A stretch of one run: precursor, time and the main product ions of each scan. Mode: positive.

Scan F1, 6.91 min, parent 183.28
Mz = { 67.12,81.15,95.18,105.17,109.17,123.20,133.20,151.23,165.25,183.28 };
relInt = { 7.0,7.9,20.7,12.9,13.4,100.0,4.8,14.7,5.3,24.6 };

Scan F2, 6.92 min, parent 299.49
Mz = { 86.15,95.18,123.20,126.25,135.21,139.21,168.30,189.24,196.33,207.27,226.38,240.36,265.37,267.43,283.40,299.49,299.53 };
relInt = { 32.9,44.1,18.5,17.6,10.6,13.0,65.6,8.3,100.0,22.2,33.2,11.1,11.0,54.8,16.1,28.7,30.8 };

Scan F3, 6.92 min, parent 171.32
Mz = { 55.11,72.12,83.17,89.16,171.32 };
relInt = { 25.1,86.3,23.6,63.2,100.0 };

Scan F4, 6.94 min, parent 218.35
Mz = { 81.15,95.18,105.17,109.17,115.09,123.20,141.23,151.23,155.26,169.25,173.54,177.15,183.28,201.31,218.33,218.37,218.41,218.43 };
relInt = { 13.0,24.4,9.1,5.7,4.7,85.4,14.5,55.8,23.7,15.7,6.1,9.5,100.0,18.4,6.0,6.3,18.1,13.3 };

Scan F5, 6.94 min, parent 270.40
Mz = { 69.14,82.11,101.16,114.17,115.19,129.18,134.21,139.18,142.19,150.24,157.21,182.30,210.32,238.34,242.38,270.40,270.42,270.45,270.47 };
relInt = { 42.4,13.4,11.0,21.4,11.1,17.2,12.4,4.2,72.8,16.8,47.1,23.7,100.0,11.8,21.1,10.9,11.7,13.9,27.1 };

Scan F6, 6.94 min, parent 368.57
Mz = { 95.18,102.16,231.33,248.41,273.38,291.41,308.49,309.50,319.43,333.46,336.44,336.48,351.49,368.50,368.54,368.57 };
relInt = { 19.9,22.5,9.5,8.6,10.5,12.0,100.0,14.1,9.3,11.2,8.6,9.7,17.6,9.2,12.5,95.7 };

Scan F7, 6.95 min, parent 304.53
Mz = { 113.17,135.25,169.25,182.30,185.28,191.30,199.31,204.38,237.35,245.32,245.36,304.42,304.46,304.49,304.53,304.59 };
relInt = { 3.5,3.4,4.9,6.9,3.5,3.8,3.4,13.1,3.4,3.4,5.2,3.5,4.5,19.2,100.0,4.7 };

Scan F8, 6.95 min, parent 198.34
Mz = { 55.11,69.14,72.15,93.16,109.21,110.21,116.08,137.22,138.23,152.29,170.29,170.32,173.54,173.55,180.32,198.31,198.35 };
relInt = { 8.1,9.7,12.3,5.5,9.8,26.7,4.6,4.9,37.7,30.4,45.6,7.1,5.9,8.8,78.2,5.2,100.0 };

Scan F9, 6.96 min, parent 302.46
Mz = { 84.16,109.17,165.25,170.29,188.31,193.28,207.31,225.34,235.33,253.36,267.39,285.42,302.42,302.47,302.51,302.55 };
relInt = { 10.0,9.1,8.9,12.9,11.5,8.1,11.5,8.9,13.4,16.3,14.3,9.4,24.5,10.1,100.0,19.4 };

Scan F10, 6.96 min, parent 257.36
Mz = { 55.07,93.16,105.17,111.15,119.20,121.18,123.17,137.20,147.19,147.23,149.21,165.22,173.54,175.21,179.25,179.28,193.24,197.28,207.27,211.27,225.30,225.34 };
relInt = { 16.2,41.4,22.3,35.4,25.5,69.7,24.6,82.3,32.1,39.4,23.4,92.2,23.8,15.1,34.7,45.7,100.0,28.1,32.7,18.9,82.1,41.9 };

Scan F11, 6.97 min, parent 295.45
Mz = { 147.23,161.26,175.25,175.29,189.28,203.27,203.31,217.30,217.34,235.33,249.40,277.47,295.41,295.45,295.50,295.54 };
relInt = { 32.1,29.9,42.2,34.9,42.7,31.6,34.1,41.9,36.9,36.7,30.0,28.0,41.5,36.3,100.0,30.2 };

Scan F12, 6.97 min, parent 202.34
Mz = { 55.11,67.12,69.14,79.13,81.15,83.17,93.16,97.20,107.19,124.24,125.22,135.21,142.26,152.26,153.24,170.29 };
relInt = { 34.9,8.9,4.8,12.2,7.4,24.9,6.5,46.1,33.5,11.3,49.4,21.0,16.0,7.8,18.1,100.0 };

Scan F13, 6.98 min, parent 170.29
Mz = { 55.07,55.11,57.13,67.12,69.10,79.13,81.15,83.17,86.15,93.16,97.20,107.19,124.24,125.22,135.21,142.26,152.26,170.29 };
relInt = { 12.3,100.0,21.2,19.0,6.5,42.2,17.3,58.3,12.5,13.5,56.5,50.8,34.3,51.0,23.2,22.6,16.1,45.8 };

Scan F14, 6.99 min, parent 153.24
Mz = { 55.07,55.11,67.12,79.13,81.15,91.14,93.16,95.14,97.16,107.19,111.19,124.17,125.18,125.22,135.21,153.21,153.24 };
relInt = { 8.3,11.8,8.1,24.1,10.6,8.1,20.6,100.0,11.6,26.2,8.5,8.8,17.7,19.4,9.2,8.5,78.9 };

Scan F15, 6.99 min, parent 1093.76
Mz = { 116.71,118.95,133.22,143.36,148.24,153.40,173.54,306.15,314.73,443.57,469.23,668.88,703.24,735.83,923.32 };
relInt = { 4.3,4.1,11.2,4.7,5.4,5.5,100.0,6.6,6.6,8.2,7.6,6.6,7.2,6.8,8.3 };

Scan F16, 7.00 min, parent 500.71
Mz = { 375.52,389.55,407.54,417.57,421.57,435.56,435.60,439.60,449.59,449.63,453.59,453.63,454.59,467.62,467.65,468.62,468.66,485.65,485.68 };
relInt = { 41.7,40.4,61.2,44.8,42.9,73.5,76.2,37.7,40.0,58.8,64.6,45.6,38.2,100.0,94.7,49.2,24.4,48.4,33.9 };

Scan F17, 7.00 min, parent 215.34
Mz = { 55.07,79.13,85.11,95.18,99.14,105.17,107.19,109.21,119.20,121.18,123.20,133.23,137.23,151.26,165.25,179.28,197.31,215.34 };
relInt = { 4.7,51.4,5.9,17.2,58.5,22.0,19.1,31.2,38.2,18.2,23.7,87.1,81.7,87.0,100.0,64.2,16.8,14.9 };

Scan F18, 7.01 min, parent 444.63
Mz = { 289.39,303.42,317.42,331.45,335.44,349.47,363.50,367.50,377.50,381.53,391.53,391.56,395.53,409.56,409.59,427.58,444.68,444.72,444.75 };
relInt = { 27.5,32.1,34.6,47.0,29.6,54.4,36.2,28.6,64.7,35.4,37.2,29.6,65.0,100.0,34.3,58.5,23.7,21.3,68.4 };

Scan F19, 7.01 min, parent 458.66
Mz = { 303.42,345.48,349.47,363.47,363.50,373.50,377.53,391.53,395.53,395.56,405.56,409.52,409.55,423.55,423.58,441.61,458.65,458.71 };
relInt = { 27.2,44.7,29.2,29.2,45.9,32.2,28.9,60.0,24.7,29.1,47.6,28.6,54.2,32.6,100.0,50.2,14.7,26.0 };

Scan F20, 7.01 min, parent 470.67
Mz = { 343.46,357.49,375.52,385.51,389.55,393.54,403.54,417.57,417.60,421.53,421.57,435.56,435.60,435.63,436.60,453.63,453.66,470.67,470.70 };
relInt = { 32.0,42.2,52.5,28.6,27.9,30.9,65.4,39.9,25.0,28.8,59.5,28.8,100.0,37.6,33.0,62.4,16.9,29.4,22.9 };

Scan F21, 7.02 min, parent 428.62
Mz = { 287.41,301.41,315.43,319.40,333.46,347.49,351.49,361.49,365.52,375.52,379.48,379.51,393.51,393.54,411.54,411.57,428.61,428.67 };
relInt = { 34.3,37.6,43.7,15.5,67.9,37.1,37.5,58.9,33.1,45.6,33.6,70.8,33.4,100.0,33.0,72.9,36.7,14.0 };

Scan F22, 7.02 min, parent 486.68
Mz = { 359.47,373.50,391.53,401.56,405.52,405.56,409.55,419.55,419.58,423.58,433.58,433.62,437.58,451.61,451.64,469.64,469.67,486.68,486.71 };
relInt = { 37.0,46.3,67.5,33.3,34.2,38.8,38.0,69.0,36.7,38.3,51.9,51.7,63.2,100.0,54.8,51.9,19.3,25.5,23.4 };

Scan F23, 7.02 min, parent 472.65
Mz = { 359.47,359.51,377.50,387.53,391.53,395.53,405.52,405.56,409.56,419.59,423.55,423.59,437.58,437.62,454.71,455.61,455.64,472.68,472.74 };
relInt = { 31.8,50.6,49.8,39.9,39.7,35.5,56.6,66.7,33.3,59.8,70.0,39.9,71.4,82.4,53.0,47.8,39.0,21.2,100.0 };

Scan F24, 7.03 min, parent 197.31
Mz = { 55.07,67.12,79.13,81.11,81.15,85.11,91.14,93.16,95.14,95.18,105.17,119.20,121.18,123.17,123.20,133.23,137.23,165.25,179.28,197.31 };
relInt = { 10.3,14.0,18.7,5.4,18.6,12.0,17.7,21.9,18.4,25.4,17.8,27.5,100.0,7.8,67.5,19.3,86.3,75.9,24.0,21.0 };

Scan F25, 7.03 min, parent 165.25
Mz = { 55.07,67.12,79.13,81.11,81.15,85.11,91.14,93.16,95.14,95.18,105.17,109.17,119.20,121.18,123.20,137.23,147.23,165.25,165.27 };
relInt = { 21.6,13.5,17.9,6.5,11.8,4.9,26.8,22.6,24.9,11.7,17.6,10.7,28.1,100.0,42.4,40.5,12.7,64.6,20.0 };

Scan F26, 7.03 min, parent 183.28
Mz = { 55.07,67.12,71.12,79.13,81.15,85.11,93.16,95.18,99.08,99.14,105.17,109.17,114.08,119.09,119.20,123.17,123.20,137.23,151.23,165.25,183.28,183.37 };
relInt = { 4.2,12.6,29.6,33.7,12.6,4.5,6.8,35.7,4.0,89.6,22.2,19.5,11.9,4.3,17.2,6.8,100.0,28.4,29.9,48.0,21.1,30.3 };

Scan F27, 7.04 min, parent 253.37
Mz = { 105.17,133.21,134.22,147.20,151.23,161.23,175.25,179.25,189.25,193.28,193.29,194.30,221.31,221.38,253.37,253.44 };
relInt = { 2.4,6.8,3.4,4.9,2.4,41.5,2.7,2.0,7.1,5.4,16.9,16.4,22.2,2.6,100.0,3.2 };

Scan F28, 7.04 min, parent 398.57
Mz = { 142.23,287.41,305.40,305.44,319.40,323.43,333.43,333.46,337.46,347.49,351.46,351.49,365.49,365.52,368.50,383.51,383.55 };
relInt = { 65.9,50.6,73.5,55.5,18.6,66.6,46.0,69.4,48.5,48.2,78.4,52.0,88.5,96.3,45.6,100.0,66.7 };

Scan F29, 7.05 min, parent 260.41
Mz = { 55.07,69.14,104.17,113.17,115.15,125.22,143.21,144.21,165.25,183.28,193.28,200.33,211.31,225.34,228.35,243.36,260.39,260.46 };
relInt = { 13.0,16.5,38.8,27.0,100.0,15.2,19.7,17.8,52.2,37.0,99.3,22.9,18.3,58.3,44.7,22.1,17.9,24.4 };

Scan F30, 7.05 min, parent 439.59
Mz = { 173.54,345.48,359.50,363.50,373.50,377.53,387.53,389.51,391.53,405.56,421.57,422.57,422.60,423.55,423.59,439.60,439.68 };
relInt = { 39.1,66.9,49.2,36.2,54.9,53.1,50.1,46.7,56.1,100.0,39.3,42.0,44.5,49.2,94.0,61.6,28.3 };

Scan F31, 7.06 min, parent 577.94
Mz = { 73.10,87.13,89.15,102.17,117.17,131.20,133.22,153.21,155.22,167.24,173.54,177.29,199.32,221.36,483.63,511.69,560.77,569.42,577.77,577.81,577.85,577.89 };
relInt = { 18.1,30.5,100.0,10.4,44.9,9.5,92.8,9.9,9.5,9.5,14.1,43.2,14.4,24.2,10.4,10.0,14.3,10.5,14.9,11.0,16.4,20.3 };

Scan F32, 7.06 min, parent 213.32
Mz = { 55.07,55.11,67.12,79.13,81.15,85.04,85.11,93.16,107.19,111.15,117.19,125.22,135.21,149.24,153.24,163.24,181.27,199.29,213.41 };
relInt = { 25.0,6.8,7.3,17.1,10.2,4.6,4.4,17.0,46.3,6.9,7.4,65.9,23.9,7.9,100.0,12.0,21.0,11.3,17.8 };

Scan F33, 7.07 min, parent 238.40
Mz = { 126.19,182.28,238.35,238.40 };
relInt = { 10.8,100.0,6.7,53.2 };

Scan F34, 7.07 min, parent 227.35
Mz = { 55.07,67.12,79.13,99.14,107.16,107.19,121.22,131.22,145.25,149.24,155.24,163.27,173.27,181.30,191.30,209.32,227.35 };
relInt = { 5.2,9.1,11.5,12.6,18.4,11.4,16.1,11.7,22.2,10.9,34.9,14.1,50.3,19.0,100.0,20.1,20.4 };

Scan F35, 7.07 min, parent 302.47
Mz = { 74.13,100.21,107.16,135.21,184.35,185.36,193.24,200.31,207.31,235.33,253.36,267.39,267.40,271.38,302.47,302.51,302.55 };
relInt = { 15.3,11.0,9.5,100.0,9.3,13.5,4.2,7.4,9.0,7.6,10.2,7.8,11.9,8.6,80.2,88.9,9.8 };

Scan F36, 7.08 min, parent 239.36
Mz = { 85.11,105.17,109.17,109.21,119.20,133.23,135.18,137.23,151.23,161.26,179.25,179.28,182.28,183.29,193.31,221.34,239.36,239.41 };
relInt = { 37.4,30.1,76.8,29.5,34.9,34.4,34.6,31.8,30.3,44.8,35.6,52.8,37.2,57.9,100.0,40.2,37.0,49.5 };

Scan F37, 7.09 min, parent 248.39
Mz = { 85.04,91.14,107.19,125.22,126.11,135.21,139.18,144.14,153.24,181.27,188.29,189.24,189.28,199.29,204.30,207.31,213.32,217.26,248.37,248.41,248.45,248.48 };
relInt = { 21.1,11.8,15.4,26.2,11.2,15.0,15.9,14.7,100.0,35.0,14.8,17.1,21.6,30.4,17.6,15.2,26.7,13.7,33.7,39.4,37.3,13.5 };

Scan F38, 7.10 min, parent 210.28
Mz = { 106.17,154.20,196.25,210.28 };
relInt = { 5.7,100.0,24.1,30.3 };

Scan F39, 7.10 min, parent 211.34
Mz = { 55.07,81.15,91.14,95.14,95.18,97.16,105.14,105.17,107.19,109.17,133.23,151.23,151.26,154.20,155.21,193.31,197.26,211.29,211.34 };
relInt = { 5.9,17.4,19.5,84.0,12.4,21.1,4.6,24.0,12.4,20.9,19.5,24.6,14.8,46.6,100.0,26.0,31.0,42.8,35.2 };

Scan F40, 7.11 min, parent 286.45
Mz = { 69.10,95.18,104.17,109.21,137.23,139.21,155.26,165.25,173.54,240.40,251.38,254.39,268.42,269.41,286.45,286.46,286.50 };
relInt = { 6.2,10.8,100.0,15.9,50.0,17.9,5.7,95.0,8.1,12.6,7.1,17.6,16.6,6.2,26.1,8.2,9.0 };

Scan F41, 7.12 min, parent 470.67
Mz = { 343.46,357.49,375.52,389.51,389.55,393.54,403.54,407.57,417.57,421.53,421.57,435.60,435.63,436.60,453.59,453.62,453.66,470.67 };
relInt = { 33.4,47.1,61.6,29.7,35.8,34.3,68.7,32.0,51.9,31.1,60.8,100.0,35.9,31.7,28.9,71.7,24.4,33.9 };

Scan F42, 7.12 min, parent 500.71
Mz = { 373.50,387.53,405.56,415.55,419.51,419.55,419.59,433.54,433.58,447.61,451.57,451.61,452.61,465.60,465.64,465.67,466.64,483.63,483.67,484.67,500.71,500.80 };
relInt = { 37.0,45.5,50.0,37.3,22.9,34.5,33.2,34.6,61.4,46.7,34.5,59.3,37.2,45.1,100.0,34.5,61.6,35.8,39.2,34.4,23.1,20.5 };

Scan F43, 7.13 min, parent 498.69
Mz = { 357.49,371.48,385.51,389.51,403.54,417.57,421.57,431.56,431.60,445.59,445.63,449.59,463.62,463.66,464.62,464.66,481.65,481.69,482.65,498.69,498.73 };
relInt = { 38.8,42.0,40.4,37.9,66.7,48.0,46.3,65.9,52.5,38.0,53.4,68.9,100.0,86.5,44.6,26.8,78.9,36.2,40.6,23.4,25.9 };

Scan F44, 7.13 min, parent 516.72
Mz = { 173.54,343.46,371.48,375.48,389.51,403.54,421.57,431.56,431.60,449.59,449.63,450.59,463.62,463.66,467.62,468.62,481.65,481.68,482.65,499.67,516.77,516.81 };
relInt = { 34.8,31.0,44.7,28.9,36.5,51.4,71.3,37.6,33.3,95.8,42.6,29.7,55.6,42.6,69.4,34.2,100.0,49.4,57.0,35.0,39.1,30.7 };

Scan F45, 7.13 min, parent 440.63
Mz = { 69.10,81.11,83.13,109.21,127.16,129.18,155.26,173.29,187.32,299.45,331.50,345.48,363.50,373.50,391.53,392.52,405.56,423.59,440.63,440.67 };
relInt = { 18.2,14.3,29.3,34.3,31.0,38.0,66.5,55.8,100.0,95.8,99.1,42.7,29.3,34.3,49.6,47.9,76.4,60.2,43.5,12.7 };

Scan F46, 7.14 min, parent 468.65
Mz = { 327.45,355.47,373.50,387.53,391.53,401.52,401.56,405.56,415.59,419.55,419.59,433.58,433.62,436.59,451.61,451.64,468.65,468.69,468.72 };
relInt = { 34.2,46.0,69.4,33.7,44.0,62.3,47.2,43.3,45.8,75.9,47.9,91.9,83.6,38.3,100.0,60.8,61.6,39.5,36.6 };

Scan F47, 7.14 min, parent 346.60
Mz = { 81.15,95.18,98.19,123.20,140.25,141.23,158.27,176.30,251.34,269.37,297.39,311.46,328.57,346.54,346.58,346.60 };
relInt = { 10.8,19.0,17.0,17.8,48.0,21.0,100.0,63.9,10.9,10.1,12.3,10.3,18.8,15.8,25.4,55.7 };

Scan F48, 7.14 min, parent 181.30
Mz = { 55.07,57.02,67.12,79.13,93.16,95.18,105.17,107.19,109.17,117.09,119.20,121.18,121.22,123.20,135.25,145.25,163.27,181.27,181.30 };
relInt = { 6.2,4.9,13.3,14.3,45.5,18.4,12.3,20.3,34.6,11.9,10.2,14.5,100.0,90.8,20.5,9.7,49.4,9.8,53.8 };

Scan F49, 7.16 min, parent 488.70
Mz = { 173.54,315.44,361.49,375.52,393.51,393.54,403.54,407.54,421.53,421.57,435.60,439.56,439.60,453.59,453.62,453.66,454.63,471.65,472.66,488.71,488.75,488.80 };
relInt = { 44.0,40.6,54.2,55.8,53.8,71.6,57.0,42.3,45.3,93.5,78.9,56.7,53.8,58.7,100.0,37.9,49.4,40.7,25.6,26.2,57.4,46.0 };

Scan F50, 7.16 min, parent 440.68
Mz = { 69.10,81.11,83.13,109.14,109.21,127.16,129.18,155.26,173.29,187.32,299.45,313.48,331.50,345.48,363.50,373.50,391.53,392.52,405.56,423.59,440.67 };
relInt = { 21.9,13.0,27.9,11.4,30.8,21.7,32.5,68.0,41.2,85.5,92.0,28.1,100.0,42.9,26.9,29.7,42.0,27.4,56.3,51.2,11.3 };

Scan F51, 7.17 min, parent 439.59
Mz = { 109.21,127.16,129.18,155.26,173.29,187.32,299.45,327.45,331.50,345.48,359.50,373.50,377.53,391.53,405.56,423.55,423.58 };
relInt = { 33.3,19.7,38.2,56.2,37.7,75.2,100.0,36.1,95.6,40.3,30.3,44.6,35.0,40.9,87.6,30.1,72.4 };

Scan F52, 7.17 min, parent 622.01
Mz = { 87.13,89.15,117.17,133.22,134.22,153.21,167.24,173.54,177.29,199.32,221.36,229.88,477.62,526.24,569.76,586.81,587.75,587.80,604.81,613.99,621.88,621.97 };
relInt = { 16.9,100.0,23.2,80.6,7.7,7.2,6.9,45.2,24.2,10.8,16.6,6.1,6.1,6.5,6.2,6.2,7.6,7.5,14.7,7.1,20.8,12.0 };

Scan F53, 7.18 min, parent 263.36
Mz = { 147.24,157.26,161.26,175.26,175.29,189.28,203.27,203.28,203.31,217.30,217.34,231.31,231.33,245.36,263.36,263.39 };
relInt = { 28.3,8.1,6.6,100.0,8.3,8.3,8.5,15.5,17.5,6.4,6.9,14.4,6.1,6.2,19.1,14.1 };

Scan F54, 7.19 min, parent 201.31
Mz = { 79.13,81.15,95.18,105.17,123.20,133.20,151.23,183.28 };
relInt = { 10.8,15.8,34.8,24.3,100.0,6.4,75.7,6.0 };

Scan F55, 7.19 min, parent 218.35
Mz = { 79.13,81.15,95.18,105.17,123.20,133.20,141.23,151.22,169.25,183.28,187.28,201.31,218.41 };
relInt = { 5.2,8.3,17.4,15.3,72.2,5.2,4.1,100.0,5.2,30.1,5.4,13.3,7.9 };

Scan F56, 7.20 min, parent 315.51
Mz = { 61.07,69.14,81.15,83.17,87.11,93.16,95.18,97.20,105.17,107.19,109.21,119.13,119.20,131.15,133.23,143.16,149.21,165.25,167.24,189.35,315.51 };
relInt = { 4.5,7.5,11.3,6.5,3.2,6.1,13.9,7.8,7.4,6.5,10.7,6.1,11.7,4.2,7.7,13.3,5.8,6.3,6.7,13.0,100.0 };

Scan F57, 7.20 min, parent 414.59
Mz = { 261.37,289.36,289.39,303.42,321.42,321.45,331.45,339.48,349.44,349.47,353.51,363.50,367.47,367.50,381.50,381.53,399.56 };
relInt = { 41.0,15.3,34.4,46.4,32.1,57.0,33.8,36.4,31.2,65.9,34.9,38.5,30.9,70.8,40.4,100.0,43.7 };

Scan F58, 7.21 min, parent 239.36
Mz = { 81.11,85.11,107.16,107.19,109.17,119.20,123.20,133.23,161.26,165.25,167.24,179.25,179.28,193.31,207.31,221.34,239.32,239.36 };
relInt = { 5.6,7.2,100.0,6.9,57.1,7.2,8.7,7.3,11.5,71.1,66.5,10.7,16.2,9.4,8.4,7.9,40.9,10.1 };

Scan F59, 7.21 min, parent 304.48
Mz = { 83.17,84.13,111.19,116.19,144.21,158.24,176.27,177.27,191.30,219.32,237.35,251.38,286.45,304.49,304.53,304.59 };
relInt = { 14.8,13.5,37.5,37.8,52.5,17.0,58.5,16.7,33.5,23.6,23.3,36.1,28.8,18.5,100.0,31.8 };

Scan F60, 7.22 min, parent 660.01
Mz = { 135.21,146.85,153.21,161.22,173.54,176.28,206.32,221.30,234.34,235.33,273.38,515.66,585.93,586.94,589.81,593.78,607.80,611.81,625.83,659.89,659.95,660.01 };
relInt = { 1.5,2.0,2.0,1.4,2.2,12.8,3.6,2.0,1.5,1.5,1.8,1.5,21.3,8.1,1.6,2.3,4.1,1.9,1.5,3.7,3.7,100.0 };

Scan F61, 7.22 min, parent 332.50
Mz = { 107.16,115.15,135.18,149.21,153.21,167.24,191.26,199.26,219.32,223.32,233.31,265.37,269.40,283.40,297.43,332.52,332.55,332.59 };
relInt = { 30.6,7.5,11.4,12.5,37.6,100.0,14.6,14.1,10.6,11.5,10.5,49.4,12.0,11.2,15.1,13.3,37.1,16.6 };

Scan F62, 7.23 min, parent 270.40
Mz = { 69.14,84.13,95.14,126.18,127.20,129.18,144.21,150.24,154.20,178.26,182.30,186.26,193.28,210.32,238.34,242.38,270.40 };
relInt = { 10.3,29.6,9.1,8.5,9.5,10.7,48.1,25.7,9.5,10.4,24.0,14.5,9.7,100.0,14.0,16.5,9.5 };

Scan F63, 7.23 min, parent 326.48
Mz = { 189.28,217.30,222.33,231.33,235.29,235.33,249.36,252.37,266.40,277.38,291.41,294.42,295.41,309.44,326.48,326.53,326.59 };
relInt = { 28.5,21.0,22.6,23.0,9.6,23.6,32.1,20.7,60.7,31.0,26.6,100.0,21.2,42.9,46.0,32.8,23.3 };

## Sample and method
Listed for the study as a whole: Synechococcus, environmental samples
Mass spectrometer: Orbitrap ID-X
Study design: Interlaboratory comparison of LC-MS analysis of marine dissolved organic matter and algal extracts. Samples include algal extracts (A), a mixture (M), and dilutions/mixtures thereof, with blanks and QC mixes measured in triplicate in positive mode.
Sample: method: Orbitrap ID-X, positive mode, MS2; extract: PPL solid-phase extraction
Project: DOM Interlab-LCMS 2021 - lab13
